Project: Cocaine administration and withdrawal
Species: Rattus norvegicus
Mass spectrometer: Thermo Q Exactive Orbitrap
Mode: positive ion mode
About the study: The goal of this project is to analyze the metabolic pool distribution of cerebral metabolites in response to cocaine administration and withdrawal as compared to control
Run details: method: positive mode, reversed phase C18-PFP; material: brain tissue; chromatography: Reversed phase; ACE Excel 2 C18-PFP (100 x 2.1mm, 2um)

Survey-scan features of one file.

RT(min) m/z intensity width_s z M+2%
2.96 580.1 9.3e4 3 - -
2.96 632.5 9.2e4 2 1 -
2.96 735.1 8.5e4 1 - -
2.96 686.4 7.8e4 2 - -
2.96 601.5 7.2e4 4 - -
2.96 663.9 5.4e4 7 - -
2.96 669.5 5.1e4 3 - -
2.96 791.3 4.5e4 4 - -
2.96 658.6 4.4e4 9 - -
2.96 564.3 4.0e4 9 - -
2.96 716.1 3.9e4 3 - -
2.96 660.0 3.7e4 2 - -
2.96 700.6 3.4e4 4 - -
2.96 766.6 3.2e4 2 - -
2.96 912.0 2.8e4 2 - -
2.97 800.6 7.4e4 4 - -
2.97 695.7 7.2e4 3 - -
2.97 685.1 4.2e4 4 - -
2.97 691.9 3.7e4 4 - -
2.97 672.9 3.5e4 7 - -
2.97 910.6 1.2e5 3 1 -
2.97 722.2 1.0e5 3 1 -
2.97 352.3 8.4e4 2 - -
2.97 632.8 8.1e4 4 - -
2.97 843.1 7.2e4 4 - -
2.97 205.1 4.3e4 7 - -
2.97 863.8 4.2e4 2 1 -
2.97 262.1 3.6e4 2 - -
2.97 807.4 3.2e4 2 - -
2.97 243.2 3.0e4 4 - -
2.97 622.4 2.9e4 5 - -
2.98 682.3 7.5e4 7 - -
2.98 684.4 5.3e4 6 - -
2.98 689.0 5.3e4 2 - -
2.98 801.9 5.2e4 10 - -
2.98 759.1 5.1e4 4 - -
2.98 742.5 5.1e4 3 - -
2.98 826.8 4.2e4 4 - -
2.98 656.3 4.2e4 4 - -
2.98 749.2 3.6e4 2 - -
2.98 736.8 3.3e4 2 - -
2.99 216.1 8.0e4 2 - -
2.99 841.6 7.9e4 3 1 -
2.99 972.5 6.9e4 3 - -
2.99 650.9 5.3e4 5 - -
2.99 280.2 4.2e4 3 - -
2.99 627.4 3.9e4 4 - -
2.99 569.5 3.4e4 5 - -
2.99 635.3 3.0e4 2 - -
2.99 927.8 3.0e4 8 - -
2.99 770.4 2.9e4 2 - -
2.99 812.3 8.4e4 5 - -
2.99 279.1 6.0e4 3 - -
2.99 841.2 5.1e4 3 - -
2.99 647.8 4.4e4 6 - -
2.99 782.5 4.1e4 5 - -
2.99 607.5 3.3e4 4 - -
2.99 872.6 3.2e4 8 1 -
2.99 830.6 3.2e4 2 - -
2.99 317.2 3.0e4 2 - -
2.99 925.9 2.8e4 4 - -
2.99 949.4 2.8e4 4 - -
3.00 237.1 1.2e5 2 1 -
3.00 195.1 9.5e4 11 - -
3.00 637.3 7.2e4 4 - -
3.00 760.2 6.6e4 5 - -
3.00 598.1 5.6e4 3 - -
3.00 792.6 5.2e4 2 - -
3.00 648.4 5.2e4 3 - -
3.00 745.4 4.3e4 2 - -
3.00 947.7 4.3e4 2 - -
3.00 796.6 4.0e4 5 1 -
3.00 643.9 3.2e4 6 - -
3.00 923.7 3.1e4 4 - -
3.00 568.8 3.0e4 7 - -
3.00 658.1 2.9e4 2 - -
3.00 615.5 2.8e4 4 - -
3.00 837.7 2.8e4 3 - -
3.01 971.4 8.1e4 5 - -
3.01 636.7 5.6e4 7 - -
3.01 608.3 4.5e4 4 - -
3.01 762.7 4.4e4 4 - -
3.01 898.0 4.4e4 5 - -
3.01 820.3 4.0e4 4 - -
3.01 603.1 8.3e4 2 - -
3.01 346.2 8.3e4 2 - -
3.01 636.3 7.4e4 4 - -
3.01 905.9 7.1e4 4 - -
3.01 784.3 6.6e4 5 - -
3.01 628.4 6.4e4 3 - -
3.01 692.3 5.9e4 2 1 -
3.01 781.4 4.8e4 4 - -
3.01 347.2 4.7e4 2 - -
3.01 807.5 4.5e4 10 - -
3.01 225.2 4.1e4 3 - -
3.01 740.3 4.0e4 3 - -
3.01 764.1 3.6e4 3 - -
3.01 606.5 3.4e4 4 - -
3.01 901.4 3.1e4 3 - -
3.01 686.6 2.9e4 5 - -
